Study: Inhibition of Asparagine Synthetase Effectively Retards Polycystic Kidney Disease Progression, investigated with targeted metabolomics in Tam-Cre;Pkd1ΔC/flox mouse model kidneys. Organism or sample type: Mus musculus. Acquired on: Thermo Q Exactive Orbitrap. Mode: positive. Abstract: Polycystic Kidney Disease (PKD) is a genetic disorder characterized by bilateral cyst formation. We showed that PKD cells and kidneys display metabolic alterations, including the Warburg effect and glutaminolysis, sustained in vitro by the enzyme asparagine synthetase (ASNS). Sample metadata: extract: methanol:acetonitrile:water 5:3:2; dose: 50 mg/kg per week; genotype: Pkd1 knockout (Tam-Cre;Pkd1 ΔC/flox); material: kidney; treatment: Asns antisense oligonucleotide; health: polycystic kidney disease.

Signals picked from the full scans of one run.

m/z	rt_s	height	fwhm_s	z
168.983	49	9.8e4	7	-
90.008	49	8.8e4	2	-
145.990	49	6.9e4	4	-
106.086	49	6.5e4	5	-
99.014	49	1.9e5	1	-
182.029	49	1.9e5	5	-
261.491	49	1.5e5	4	2
136.062	49	1.2e5	19	-
99.012	49	6.3e4	3	-
106.520	49	5.5e4	9	-
175.942	49	8.2e4	4	-
319.955	50	6.7e4	4	-
185.983	51	1.6e5	56	-
90.008	51	8.6e4	4	-
140.996	51	7.5e4	12	-
144.957	51	6.8e4	52	-
162.993	52	6.1e4	12	-
574.095	52	5.6e4	2	-
169.036	52	9.9e4	2	-
608.089	52	3.4e5	9	1
137.988	52	1.9e5	13	-
330.073	52	1.6e5	2	-
222.112	52	1.2e5	13	-
309.089	52	1.0e5	2	-
224.128	52	8.9e4	9	-
179.048	52	8.4e4	2	-
159.028	52	8.0e4	2	-
150.058	52	7.9e5	1	-
166.053	52	7.6e5	2	1
148.043	52	4.5e5	2	-
124.059	52	1.3e5	2	-
251.070	52	9.4e4	2	-
129.018	52	8.2e4	2	-
133.032	52	7.7e4	2	-
342.575	52	6.4e4	2	-
137.046	53	1.0e6	2	1
215.016	53	9.9e5	2	1
242.982	53	4.3e5	2	-
287.980	53	3.4e5	2	-
290.135	53	2.5e5	2	-
613.159	53	2.4e5	2	1
230.982	53	1.7e5	2	-
233.982	53	1.4e5	2	-
335.977	53	1.4e5	2	-
289.981	53	1.3e5	2	-
202.119	53	1.2e5	2	-
210.061	53	1.2e5	2	-
318.120	53	9.7e4	1	-
229.155	53	8.7e4	2	-
258.054	53	6.9e4	1	-
344.215	53	6.2e4	67	-
230.990	53	5.6e4	1	-
165.055	53	1.4e6	2	1
333.570	53	1.3e6	2	1
250.038	53	1.2e6	2	1
130.050	53	8.7e5	2	1
153.041	53	5.2e5	1	-
666.132	53	3.2e5	2	1
136.076	53	2.9e5	1	-
248.149	53	2.5e5	2	-
147.044	53	2.5e5	2	-
334.071	53	2.5e5	2	2
158.118	53	2.4e5	1	-
204.134	53	1.9e5	1	-
113.035	53	1.6e5	2	-
140.987	53	1.6e5	3	-
371.604	53	1.5e5	1	-
349.118	53	1.5e5	1	-
305.128	53	1.3e5	1	-
267.134	53	1.2e5	1	-
325.056	53	1.0e5	2	-
437.973	53	1.0e5	1	-
123.044	53	9.6e4	2	-
271.140	53	9.3e4	1	-
208.064	53	9.1e4	1	-
245.077	53	8.4e4	1	-
146.605	53	7.6e4	1	-
119.049	53	6.8e4	1	-
160.133	53	6.8e4	1	-
219.966	53	6.8e4	2	-
206.048	53	6.6e4	2	-
437.134	53	5.6e4	2	-
269.088	53	2.1e5	3	1
205.064	53	1.2e5	2	-
284.099	53	1.1e5	2	1
360.025	53	8.3e4	4	-
360.529	53	7.1e4	3	-
277.085	53	6.8e4	2	-
190.071	53	6.8e4	2	-
261.058	53	2.8e5	4	-
144.982	53	1.1e5	15	-
630.071	53	6.7e4	9	-
126.972	54	2.1e5	13	-
291.070	54	6.9e4	3	-
249.054	54	8.6e4	11	-
214.004	54	1.5e5	14	-
173.980	54	1.2e5	13	-
204.087	54	9.6e4	14	-
173.977	54	6.6e4	13	-
186.009	54	6.5e4	11	-
405.009	55	2.2e5	11	-
441.188	55	7.5e4	52	-
99.014	55	2.2e5	10	-
190.988	55	3.0e5	12	-
142.966	55	1.5e5	13	-
244.998	55	5.8e4	8	-
213.980	56	6.0e4	9	-
158.961	56	1.0e6	4	-
110.522	56	8.2e4	3	-
133.105	56	8.5e5	10	1
202.078	56	7.1e5	16	-
170.982	56	1.5e5	13	-
168.013	56	8.5e4	9	-
90.008	56	9.1e4	4	-
158.961	57	1.2e6	1	-
176.038	57	9.5e4	8	-
113.060	58	5.7e4	62	-
132.105	58	8.0e4	4	-
100.011	60	6.8e5	28	-
292.202	60	6.1e5	2	1
90.009	60	9.8e4	3	-
147.044	60	4.7e5	2	1
146.605	60	3.6e5	2	-
146.165	60	3.4e5	2	-
445.120	60	6.3e4	57	-
110.522	60	9.5e4	2	-
99.014	61	2.4e5	4	-
314.091	62	1.8e5	2	2
162.058	62	3.2e5	9	-
464.081	62	9.9e4	3	-
612.128	62	9.7e4	3	1
194.118	62	5.8e4	6	-
178.991	62	5.5e4	59	-
202.078	63	7.0e5	2	-
88.039	63	5.6e4	55	-
90.008	63	1.0e5	2	-
218.139	63	5.8e5	3	1
110.522	63	1.1e5	6	-
81.521	64	4.8e5	53	-
99.014	64	2.6e5	2	-
262.165	64	1.3e5	3	-
173.078	64	1.0e5	9	-
153.066	64	1.0e5	10	-
232.980	65	1.7e5	5	-
111.020	65	1.4e6	28	-
322.107	65	2.7e5	6	1
161.610	65	7.3e4	2	-
322.212	65	6.8e4	2	-
177.055	65	2.0e5	3	1
146.165	65	6.1e4	3	-
289.049	66	9.9e4	8	-
100.014	67	1.2e5	22	-
90.008	67	1.1e5	4	-
99.014	69	2.8e5	4	-
110.020	69	1.1e6	28	-
110.522	69	1.1e5	3	-
83.038	69	7.0e4	29	-
112.520	70	5.5e4	7	-
182.985	71	7.0e5	28	-
102.034	71	3.1e5	44	-
91.006	71	2.0e5	47	-
90.008	71	1.1e5	4	-
110.522	71	9.6e4	1	-
104.107	71	6.6e4	3	-
113.528	72	9.1e4	51	-
83.536	72	7.2e4	48	-
104.542	73	5.9e4	23	-
202.078	74	7.0e5	11	-
90.009	74	9.9e4	4	-
90.526	75	1.2e6	28	-
171.993	75	6.3e5	15	-
82.537	75	5.8e5	59	-
116.962	75	6.6e4	61	-
73.065	76	5.6e4	2	-
110.020	76	1.1e6	29	-
148.019	76	7.2e4	51	-
73.532	77	1.1e5	18	-
128.904	77	6.2e4	55	-
111.020	77	1.3e6	4	-
171.993	77	6.9e5	33	1
114.972	77	3.3e5	48	-
156.966	77	2.9e5	44	-
100.014	77	1.3e5	30	-
78.999	77	5.6e4	48	-
119.086	78	5.3e5	61	-
130.967	78	4.6e5	44	-
148.977	78	4.4e5	42	-
236.939	78	2.4e5	42	-
143.959	78	6.3e4	56	-
90.526	79	1.2e6	30	-
99.014	79	2.4e5	8	-
101.096	79	1.6e5	51	-
143.040	80	1.0e5	43	-
166.089	80	6.7e4	1	-
158.964	80	6.6e4	2	-
131.082	80	6.2e4	48	-
154.967	81	6.3e4	51	-
120.024	81	5.9e4	36	-
283.263	82	9.3e4	80	-
99.014	82	2.5e5	2	-
